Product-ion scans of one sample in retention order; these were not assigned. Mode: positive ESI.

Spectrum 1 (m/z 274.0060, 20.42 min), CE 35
255.3163 100
256.1619 69
232.9956 55
250.8050 15
204.1793 11
145.0142 11
161.0981 9
203.1998 9
222.2640 8
187.0299 8

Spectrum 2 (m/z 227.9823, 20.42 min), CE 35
186.8716 100
210.1060 10
212.1231 1

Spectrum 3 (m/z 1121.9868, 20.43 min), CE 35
990.0874 100
890.1428 47
878.1481 27
778.1554 20
991.1018 13
766.0621 11
879.0457 8
858.2462 7
666.3723 6
767.1472 5

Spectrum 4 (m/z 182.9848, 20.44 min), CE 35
141.9418 100
164.9598 3
139.0758 1

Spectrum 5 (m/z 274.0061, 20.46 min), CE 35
233.1235 100
255.9079 65
255.1774 29
253.2100 22
258.2796 18
250.9195 17
231.2907 13
245.0582 11
203.0027 8
259.0275 8

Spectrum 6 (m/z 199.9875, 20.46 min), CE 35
158.9595 100
182.0902 6
84.1039 3
112.1098 3
83.0823 2
108.1393 2
101.0863 2
97.0284 2
98.0714 1
122.0098 1

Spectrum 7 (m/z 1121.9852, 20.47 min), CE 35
990.1239 100
890.0826 57
878.1631 48
778.1339 21
991.0630 18
766.2422 14
666.0637 6
870.1932 6
898.4014 4
744.1928 4

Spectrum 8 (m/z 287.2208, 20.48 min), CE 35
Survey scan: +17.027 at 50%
268.2747 100
269.2531 81
270.9661 57
245.9122 46
244.9387 42
224.8906 37
222.9285 26
125.0919 25
203.2245 20
270.1191 19

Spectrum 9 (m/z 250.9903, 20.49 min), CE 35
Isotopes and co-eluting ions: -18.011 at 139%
233.0139 100
209.0117 32
210.0377 30
234.9100 23
175.0637 15
227.8215 11
223.0936 7
136.1211 7
215.0939 6
195.2146 6

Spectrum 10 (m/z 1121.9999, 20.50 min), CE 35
990.1217 100
890.0740 41
991.2993 22
878.2208 22
778.2010 16
879.3633 7
790.2316 5
758.1174 5
891.2854 5
678.2637 4

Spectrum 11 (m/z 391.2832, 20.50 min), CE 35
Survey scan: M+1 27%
149.0876 100
150.0746 41
280.0191 31
374.9928 27
373.9737 23
166.9152 22
364.0757 12
167.8758 8
279.0050 7
383.9888 7

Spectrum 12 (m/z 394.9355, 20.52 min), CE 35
353.8537 100
376.8198 94
339.1743 28
365.0627 25
159.1102 18
123.1186 16
227.2738 12
203.0815 11
293.2832 10
177.0867 10

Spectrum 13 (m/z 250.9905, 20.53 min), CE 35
233.0016 100
210.1194 38
209.1393 26
235.0630 16
135.9525 15
174.9468 14
226.9415 9
180.1546 9
223.0590 6
181.1008 5

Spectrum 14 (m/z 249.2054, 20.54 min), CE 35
173.1104 100
114.9259 43
231.1064 24
116.9979 15
193.1367 9
174.9954 9
203.0426 9
207.9379 7
221.0906 6
100.8954 5

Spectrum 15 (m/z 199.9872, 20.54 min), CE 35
158.8571 100
182.0595 7
111.0842 3
83.1164 3
83.8923 2
181.0840 1
94.1167 1
97.0306 1
80.9955 1
107.9608 1

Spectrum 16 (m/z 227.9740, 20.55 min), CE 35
187.0017 100
210.0491 10

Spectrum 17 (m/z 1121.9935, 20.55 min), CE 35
990.1537 100
890.1647 44
878.1919 25
991.1573 21
778.1523 16
678.1575 12
767.2352 6
646.1569 6
970.2438 5
858.1527 5

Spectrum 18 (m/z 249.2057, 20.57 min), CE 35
173.1608 100
114.9610 38
231.1295 22
116.9546 14
175.1051 12
100.9698 8
203.0888 8
193.0708 7
208.0018 7
220.8448 6

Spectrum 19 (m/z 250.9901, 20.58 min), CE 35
233.0648 100
209.9934 36
209.0254 28
234.9442 22
227.9164 9
135.9884 8
117.1480 7
181.0484 6
204.1161 4
133.1791 4

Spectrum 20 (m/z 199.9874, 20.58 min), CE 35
158.9905 100
181.9582 7
111.0950 4
121.9504 2
97.0263 2
181.1814 2
140.1293 2
70.0551 2
68.9596 1
83.0723 1

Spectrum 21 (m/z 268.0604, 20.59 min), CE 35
212.1219 100
226.9446 10
250.2062 9
252.1375 4
252.9916 2
240.1513 2
224.1846 2
195.2368 1
179.1286 1
244.8768 1

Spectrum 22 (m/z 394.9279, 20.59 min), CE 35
353.8235 100
339.1040 46
367.2062 40
376.8806 38
378.4431 34
245.1912 28
359.3110 20
354.9593 18
379.9995 17
377.6993 17

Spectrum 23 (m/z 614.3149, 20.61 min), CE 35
595.8409 100
597.6537 14
596.5316 12
575.5020 10
568.2812 9
367.9365 8
601.7637 8
570.9894 7
432.0538 5
355.4172 5

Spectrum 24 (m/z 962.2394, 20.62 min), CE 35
916.7604 100
947.3681 52
943.5375 41

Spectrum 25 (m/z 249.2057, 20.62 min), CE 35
173.0305 100
114.8799 32
231.0573 23
116.9890 11
193.0088 8
175.0822 7
101.0580 6
220.9006 5
203.1902 4
208.9881 2

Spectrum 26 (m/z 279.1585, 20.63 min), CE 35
204.7808 100
149.0455 33
260.9607 17
167.1047 13
233.2851 4
251.1605 4
236.2797 4
106.8555 3
223.0076 3
270.0561 2

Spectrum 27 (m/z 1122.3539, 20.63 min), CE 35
990.1400 100
991.0764 35
890.2228 32
879.1084 21
878.0570 21
891.0280 14
778.2328 14
666.1896 10
779.2144 9
790.4401 9

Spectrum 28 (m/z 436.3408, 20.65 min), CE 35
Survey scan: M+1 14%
391.0337 100
148.9813 3
394.9587 3
279.1570 2
314.9505 1
418.2858 1
393.8949 1
419.3539 1

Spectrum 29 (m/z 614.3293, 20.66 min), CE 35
595.8311 100
568.6479 82
567.7331 61
571.8873 58
542.4346 39
533.9271 28
570.6432 26
495.5929 21
531.9476 17
587.8133 15

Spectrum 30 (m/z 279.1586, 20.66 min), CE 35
204.8400 100
237.8295 44
149.0008 32
260.8936 19
166.8949 19
235.0663 4
161.1043 2
233.1790 2
251.7443 2
251.0556 2

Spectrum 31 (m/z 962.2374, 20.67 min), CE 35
813.8138 100
919.6657 67
894.5059 57
742.3471 40
875.6767 39
862.2927 32
667.0355 23

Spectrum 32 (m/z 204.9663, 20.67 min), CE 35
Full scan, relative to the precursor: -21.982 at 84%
189.8678 100
164.0512 90
187.0490 88
159.0244 69
149.0104 52
162.9498 37
176.9387 32
181.9487 29
161.0641 25
180.9237 11

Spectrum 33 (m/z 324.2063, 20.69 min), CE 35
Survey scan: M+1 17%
268.1642 100
212.1207 3

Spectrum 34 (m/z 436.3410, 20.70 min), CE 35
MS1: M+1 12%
391.0460 100
415.9478 4
149.0076 4
394.8065 2
407.8366 2
339.1143 1
404.1750 1
418.7909 1

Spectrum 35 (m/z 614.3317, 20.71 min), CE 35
524.3840 100
595.7388 77
589.7161 71
305.1669 46
569.8818 40
517.6991 34
533.8218 21
577.9164 21
598.4240 20
568.3218 14

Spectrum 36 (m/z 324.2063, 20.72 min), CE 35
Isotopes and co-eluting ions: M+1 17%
269.1840 100
268.1893 42
213.1267 3
307.1529 3
212.0913 1

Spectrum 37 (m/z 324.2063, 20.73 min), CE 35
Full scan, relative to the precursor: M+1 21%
268.1944 100
212.1176 3

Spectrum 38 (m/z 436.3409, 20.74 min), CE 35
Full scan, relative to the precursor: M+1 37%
391.0336 100
390.3739 7
418.0422 6
394.7823 4
260.7633 4
419.2099 2
408.8741 2
278.8164 2
332.2686 1
383.1074 1

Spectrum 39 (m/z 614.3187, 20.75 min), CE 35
595.6435 100
572.5765 77
614.3189 73
570.9554 51
588.8123 43
596.7877 39
604.2993 37
559.6391 29
464.2631 22
586.2477 19

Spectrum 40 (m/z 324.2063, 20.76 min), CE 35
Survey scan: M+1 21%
269.2548 100
268.1506 37
213.0418 2
283.9260 2
212.0804 2
307.0571 1

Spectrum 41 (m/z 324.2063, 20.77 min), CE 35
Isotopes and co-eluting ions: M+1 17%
268.1829 100
212.1482 3

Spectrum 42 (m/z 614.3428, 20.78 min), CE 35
584.0467 100
595.9122 98
586.9764 92
595.2943 89
572.8422 76
587.9324 60
567.9919 57
408.2921 49
584.9023 48
568.8999 39

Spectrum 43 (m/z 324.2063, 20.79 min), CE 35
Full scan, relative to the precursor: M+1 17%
269.1696 100
268.1552 60
212.1942 3
213.1129 2
307.0544 2

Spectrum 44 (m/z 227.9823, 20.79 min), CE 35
186.9641 100
210.0638 6
204.8087 3
209.0777 3
184.1595 2
116.1570 1
182.1817 1

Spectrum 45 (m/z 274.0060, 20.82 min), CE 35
256.0517 100
232.9409 81
250.8340 40
253.8157 24
217.2208 22
135.0270 22
245.1693 21
246.8116 17
145.0562 14
264.7844 11

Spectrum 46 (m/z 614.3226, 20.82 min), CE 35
595.8404 100
577.8380 89
598.9702 84
572.6526 81
610.4951 79
596.7944 68
567.7244 50
553.7266 33
419.2720 17

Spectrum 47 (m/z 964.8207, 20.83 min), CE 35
574.4193 100
942.9133 85
819.6994 77
896.0093 23
941.3401 22

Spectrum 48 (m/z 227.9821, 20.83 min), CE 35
186.9145 100
210.1311 9
211.2651 3
218.7753 2
135.9825 2
93.0143 1
209.1528 1
168.2161 1
192.1950 1

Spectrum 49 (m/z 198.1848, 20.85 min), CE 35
83.0576 100
96.9871 96
107.0072 60
121.0932 56
81.0048 51
95.0640 49
156.9952 41
92.9786 39
100.0640 37
69.0333 34

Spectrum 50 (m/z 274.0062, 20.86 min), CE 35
232.7370 100
256.0900 52
259.2260 26
231.1435 16
245.2938 14
177.9471 14
175.1949 13
247.0854 12
106.9841 10
203.1086 9

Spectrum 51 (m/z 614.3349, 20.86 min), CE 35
595.6905 100
395.1351 23
570.6371 9
316.3094 8
599.9026 8
612.7958 7
404.1093 6
281.1228 5
524.8967 5

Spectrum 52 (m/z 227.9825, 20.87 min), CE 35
186.9906 100
210.0497 3
211.8457 3
200.2446 3
149.0033 2
201.0243 2
185.1004 1
102.1099 1
192.2254 1
126.0668 1

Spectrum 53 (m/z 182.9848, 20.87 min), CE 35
141.9094 100
165.0129 2
159.8096 2
105.0613 1

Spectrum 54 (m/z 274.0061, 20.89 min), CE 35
232.9123 100
256.1389 49
250.9101 32
217.9318 23
215.9106 16
214.9233 16
203.1487 15
199.2460 14
149.0111 13
262.7245 10

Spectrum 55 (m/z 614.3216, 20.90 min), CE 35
572.8355 100
567.9854 48
586.1443 39
431.3981 33
562.8631 22
598.0242 21
569.3681 20
591.6688 18
595.0479 17
595.9450 16

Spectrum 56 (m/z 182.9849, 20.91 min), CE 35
141.9668 100
165.0124 2

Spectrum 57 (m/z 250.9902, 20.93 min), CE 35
232.9265 100
209.9989 53
208.9778 32
234.9407 25
175.0404 22
228.0630 13
227.2755 9
134.9665 8
137.0645 7
235.9741 6

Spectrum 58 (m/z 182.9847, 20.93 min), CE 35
141.8506 100
164.9323 3
159.8414 2

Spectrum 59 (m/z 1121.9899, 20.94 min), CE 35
990.1576 100
890.1312 34
878.0970 24
778.1779 15
879.0669 10
991.2136 9
666.1243 8
758.2212 7
891.2325 6
779.2711 4

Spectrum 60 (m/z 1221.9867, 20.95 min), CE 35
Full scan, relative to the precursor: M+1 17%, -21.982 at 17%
1090.0448 100
990.1659 58
978.2405 29
890.0709 18
878.1575 18
766.1036 9
1091.0889 8
866.1304 6
979.1630 5
857.8734 4

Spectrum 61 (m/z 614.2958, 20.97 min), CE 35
612.7031 100
595.6359 54
559.6953 50
568.9373 42
572.1489 41
605.9706 37
571.3690 35
566.5900 27
599.7681 20
455.1602 19

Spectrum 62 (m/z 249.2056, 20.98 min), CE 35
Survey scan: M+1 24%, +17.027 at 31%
172.9919 100
114.9759 29
230.9234 22
117.0394 11
203.1395 8
175.0949 7
100.9888 6
207.9993 5
192.9636 5
122.9702 4

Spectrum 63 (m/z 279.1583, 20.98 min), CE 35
204.8582 100
237.9359 58
149.0538 38
261.0136 24
167.0023 19
237.2734 16
223.1005 5
201.0731 4
264.3022 3
235.0399 3

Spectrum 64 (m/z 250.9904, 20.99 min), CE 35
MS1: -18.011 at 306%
232.9761 100
209.9606 42
208.9427 32
174.8626 26
227.8214 17
234.9921 16
180.0386 8
116.9760 7
195.1038 7
136.1312 5

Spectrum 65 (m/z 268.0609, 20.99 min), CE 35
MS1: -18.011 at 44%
212.0615 100
249.9479 18
226.9449 7
252.2017 5
240.2178 3
109.0846 2
136.8559 2
222.8262 2
222.0363 1
252.9733 1

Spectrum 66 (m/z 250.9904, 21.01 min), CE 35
233.0101 100
209.9480 29
208.9264 28
235.0121 18
174.9314 14
226.9487 13
174.2111 10
179.9924 8
228.0059 7
136.1093 7

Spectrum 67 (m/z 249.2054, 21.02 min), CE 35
173.0671 100
115.0003 38
231.0704 29
193.1544 14
116.9724 12
203.0322 12
97.0009 9
101.0001 9
220.9978 7
208.9615 5

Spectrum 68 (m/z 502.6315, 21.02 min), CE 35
473.9485 100
484.0468 96
455.8165 63
456.7244 56
462.0499 51
407.4054 45
466.8852 43
412.8599 32
440.5401 27
439.0589 25

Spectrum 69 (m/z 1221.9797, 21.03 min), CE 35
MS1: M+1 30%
1090.2219 100
990.1580 46
978.1409 24
878.2579 22
890.2189 20
766.2503 12
666.1175 6
1070.1628 5
1152.9623 4
879.1619 4

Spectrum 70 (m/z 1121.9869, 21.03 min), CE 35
990.1003 100
878.1038 46
890.1010 24
778.0648 18
990.8990 13
879.4646 11
766.1028 10
1094.5715 7
970.3737 5
653.6978 4

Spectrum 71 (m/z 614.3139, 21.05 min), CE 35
597.0331 100
595.8712 48
568.7053 45
593.9925 44
597.9364 40
528.8876 39
550.9564 31
585.8411 26
572.3458 25
579.0968 24

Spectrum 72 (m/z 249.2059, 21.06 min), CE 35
172.9705 100
115.1264 22
230.9985 19
117.0148 12
203.0839 11
175.0788 7
100.9658 6
193.0470 5
207.9388 4
208.9273 4

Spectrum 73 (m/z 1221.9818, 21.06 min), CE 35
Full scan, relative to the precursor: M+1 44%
1090.1097 100
990.2633 38
978.1104 22
878.0864 17
765.9685 11
778.2156 10
1091.1609 10
865.7261 7
970.2529 6
655.0901 4

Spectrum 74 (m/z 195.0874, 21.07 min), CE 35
137.9442 100
176.8855 59
151.1531 9
133.0381 6
89.0057 3
154.0102 3
139.0460 2
180.2145 2
167.1250 1
151.9427 1

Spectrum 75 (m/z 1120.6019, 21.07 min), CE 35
1102.5084 100
990.3015 63
552.2654 27
878.5457 10

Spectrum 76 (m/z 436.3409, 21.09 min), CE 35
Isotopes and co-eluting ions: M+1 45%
390.9656 100
418.0718 7
394.8126 4
148.9499 3
278.7675 2
415.9962 1

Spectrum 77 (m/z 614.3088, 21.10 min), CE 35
595.8162 100
596.6177 57
569.6981 51
588.5746 40
586.8054 38
574.0287 32
571.0505 28
567.7236 23
540.7370 15
599.0413 15

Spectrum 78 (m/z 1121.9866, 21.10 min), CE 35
990.1771 100
890.1287 30
878.0164 28
879.0854 16
778.0880 12
790.1015 11
666.2329 9
991.1123 8
779.2507 7
891.3280 6

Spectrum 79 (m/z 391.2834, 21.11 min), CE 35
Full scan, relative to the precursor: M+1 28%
149.0150 100
149.9903 60
374.8553 37
345.9891 33
350.9666 21
166.9338 21
364.8948 18
279.9156 17
332.9033 16
278.9781 15

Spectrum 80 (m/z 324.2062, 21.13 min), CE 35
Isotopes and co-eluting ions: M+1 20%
268.1719 100
212.0903 3

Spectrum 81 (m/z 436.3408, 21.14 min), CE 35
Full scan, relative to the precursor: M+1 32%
391.0836 100
390.2260 6
394.9393 5
149.0904 3
417.4902 3
418.2957 2
419.1244 2
278.9687 2
408.1113 1
340.0745 1

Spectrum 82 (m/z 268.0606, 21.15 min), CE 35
212.1440 100
249.9324 28
226.9293 14
252.0299 4
225.2055 2
240.1056 2
196.9997 2
98.9191 1
196.1076 1

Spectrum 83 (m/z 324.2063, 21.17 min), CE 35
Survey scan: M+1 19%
268.1516 100
212.1149 3

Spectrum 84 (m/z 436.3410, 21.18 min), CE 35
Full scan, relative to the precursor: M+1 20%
391.0166 100
390.4113 17
418.0313 7
148.9988 7
279.0088 4
427.8213 4
426.9391 3
395.2359 3
419.0487 2
414.0123 1

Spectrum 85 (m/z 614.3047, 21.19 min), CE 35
595.9426 100
572.8378 25
468.9880 24
490.7531 17
571.2228 15
567.9185 8

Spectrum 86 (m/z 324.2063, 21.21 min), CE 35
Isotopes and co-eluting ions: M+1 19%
268.1732 100
212.1611 3

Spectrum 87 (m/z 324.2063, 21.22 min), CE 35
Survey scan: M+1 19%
269.1740 100
268.2350 51
212.0901 3
213.1037 2
306.9360 2
284.0274 1

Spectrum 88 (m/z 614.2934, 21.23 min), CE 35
568.1494 100
596.9025 91
596.2647 78
533.8074 53
587.1553 51
573.5021 34
593.5778 24
424.8857 24
571.0538 19
551.5383 18

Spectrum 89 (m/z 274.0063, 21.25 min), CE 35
232.9879 100
227.1914 20
250.8462 16
256.2146 14
198.9205 11
203.1523 10
230.0560 9
189.2124 7
200.2240 7
171.0312 6

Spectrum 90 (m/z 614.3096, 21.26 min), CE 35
567.8773 100
444.5215 66
596.7593 57
605.6725 56
597.3964 46
593.9579 38
595.9660 27
555.4129 24
568.9492 19
572.6699 18

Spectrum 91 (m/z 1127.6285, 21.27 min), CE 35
489.0790 100
1087.4999 71

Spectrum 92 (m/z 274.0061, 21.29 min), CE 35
232.9704 100
255.2607 67
255.9200 64
174.9792 30
123.1314 18
216.2112 14
229.9012 13
251.1685 13
163.0899 13
121.1336 9

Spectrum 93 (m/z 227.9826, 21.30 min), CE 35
186.8791 100
210.0014 12
192.1514 3
212.1204 2
207.9877 2

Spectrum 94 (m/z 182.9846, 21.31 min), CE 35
141.8850 100
165.0360 2
159.7387 2
104.9592 1

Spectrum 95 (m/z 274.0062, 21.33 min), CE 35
256.0131 100
232.8861 90
228.1872 22
187.1673 16
245.2161 14
251.0046 13
165.2118 13
248.1341 12
231.2652 11
159.9672 6

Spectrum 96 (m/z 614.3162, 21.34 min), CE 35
595.9211 100
572.6609 50
569.0269 42
479.2672 32
555.3900 32
502.3574 28
586.1316 28
579.0608 24
573.2901 23
338.1830 22

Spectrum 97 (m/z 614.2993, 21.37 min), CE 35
256.9911 100
534.0246 81
595.8317 68
586.6664 57
596.5645 45
542.4343 44
573.5905 38
606.9244 38
594.1429 38
554.8680 37

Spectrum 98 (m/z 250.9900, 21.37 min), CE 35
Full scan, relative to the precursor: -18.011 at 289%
232.9880 100
209.9155 42
208.8961 41
175.0419 29
235.0179 26
226.9916 12
136.0496 10
116.9409 8
236.1203 7
137.0339 7

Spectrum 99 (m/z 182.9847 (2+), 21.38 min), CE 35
141.8726 100
165.0306 3
159.8589 1

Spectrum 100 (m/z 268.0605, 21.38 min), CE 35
212.1168 100
250.0542 14
226.9709 9
251.8509 3
250.9430 2
95.0928 1
166.0946 1
252.8623 1
184.1257 1

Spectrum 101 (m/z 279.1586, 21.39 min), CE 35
204.8992 100
237.8120 54
149.0505 35
167.0072 20
260.9781 12
263.9805 2
222.7972 2
232.9708 2
249.2876 2
207.0993 2

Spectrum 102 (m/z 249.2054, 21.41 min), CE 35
173.1355 100
230.9445 42
115.1132 32
117.0116 16
208.8831 11
193.0556 11
204.8201 8
101.0199 8
203.0649 7
221.0600 7

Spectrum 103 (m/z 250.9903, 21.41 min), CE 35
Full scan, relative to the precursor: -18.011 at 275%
232.9375 100
209.9610 27
174.8529 23
208.9444 23
234.9189 15
135.8970 10
117.0537 9
227.9231 9
180.0806 9
173.1761 5

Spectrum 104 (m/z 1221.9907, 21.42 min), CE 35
1090.1243 100
990.2010 51
978.0643 34
878.1571 32
890.0837 17
1091.1051 15
666.0891 7
778.0480 7
991.1344 7
766.1699 6

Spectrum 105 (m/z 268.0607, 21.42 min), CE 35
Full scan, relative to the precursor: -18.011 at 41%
212.1048 100
249.9356 28
226.9872 27
223.1548 3
252.1389 3
196.0727 3
85.1209 2
258.9683 2
185.8994 1
251.1493 1

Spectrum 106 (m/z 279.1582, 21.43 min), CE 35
204.9992 100
237.8657 62
149.0048 36
260.9603 30
167.0075 18
201.0969 5
234.9738 5
263.1415 4
233.1200 3
261.9152 3

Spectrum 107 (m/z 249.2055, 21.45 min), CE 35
173.0757 100
114.9103 34
230.9679 28
117.0380 16
175.0003 13
208.0094 10
203.2006 10
193.1014 9
100.9300 9
221.1776 6

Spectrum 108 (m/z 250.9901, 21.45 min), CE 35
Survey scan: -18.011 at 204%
232.9306 100
209.8775 35
175.0241 25
208.9671 24
235.0249 20
174.1558 13
227.7677 13
135.9417 8
205.0991 7
223.2259 7

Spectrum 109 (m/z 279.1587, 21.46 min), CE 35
204.9034 100
237.8714 56
149.0560 31
260.9230 15
166.9324 13
255.7696 4
234.9645 3
201.1447 3
222.9941 3
191.2128 2

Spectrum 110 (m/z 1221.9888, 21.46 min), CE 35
1090.1271 100
990.1652 61
978.1427 32
890.2246 14
878.2469 7
766.0696 7
778.0103 6
979.0707 5
866.0360 4
666.1892 4

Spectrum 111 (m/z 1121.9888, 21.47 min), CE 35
990.1233 100
878.0957 34
890.2174 31
991.1799 16
778.1849 15
970.2632 12
891.2397 7
790.2712 6
766.0228 4
554.1895 4

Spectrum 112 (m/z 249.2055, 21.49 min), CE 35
173.0386 100
114.9595 31
231.1138 31
117.1030 14
193.1724 8
100.9210 8
175.0412 6
208.1478 5
203.0335 5
132.9496 4

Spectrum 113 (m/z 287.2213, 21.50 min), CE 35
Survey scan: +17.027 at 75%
269.2423 100
225.0193 35
271.1680 25
246.0895 20
223.0716 20
186.9588 16
263.8732 15
199.1182 13
267.3305 12
197.1489 11

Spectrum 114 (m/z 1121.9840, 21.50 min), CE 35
990.1681 100
890.2119 33
991.1499 19
778.1406 17
878.0536 12
678.1489 10
790.2520 5
858.0275 4
546.2007 4
766.2924 3

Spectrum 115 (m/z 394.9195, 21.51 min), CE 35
377.1154 100
353.9593 85
266.9274 52
334.4095 44
377.7350 34
385.0370 23
264.0324 23
339.2627 23
310.6978 20
333.3098 19

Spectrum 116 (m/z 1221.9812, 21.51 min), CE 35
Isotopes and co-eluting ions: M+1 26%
1090.1127 100
990.0868 63
978.2324 27
878.1584 25
890.1266 11
766.2073 9
778.0526 9
1091.1270 8
858.1385 8
1070.1838 7

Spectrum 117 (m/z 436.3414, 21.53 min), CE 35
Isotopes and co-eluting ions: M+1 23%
391.0470 100
417.9392 5
149.0139 3
363.7510 3
394.8194 2
394.0142 2
279.0713 2
418.9393 1
260.1368 1
257.1326 1

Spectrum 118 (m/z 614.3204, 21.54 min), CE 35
599.9815 100
595.7724 92
576.2357 56
547.0628 53
596.8224 51
568.6846 51
579.1492 41
577.7308 39
518.0089 31
437.9730 18

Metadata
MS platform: LTQ-FT (Thermo Fisher Scientific)
This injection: blank or medium control
Project: LC-MS analysis of parsley
Accession: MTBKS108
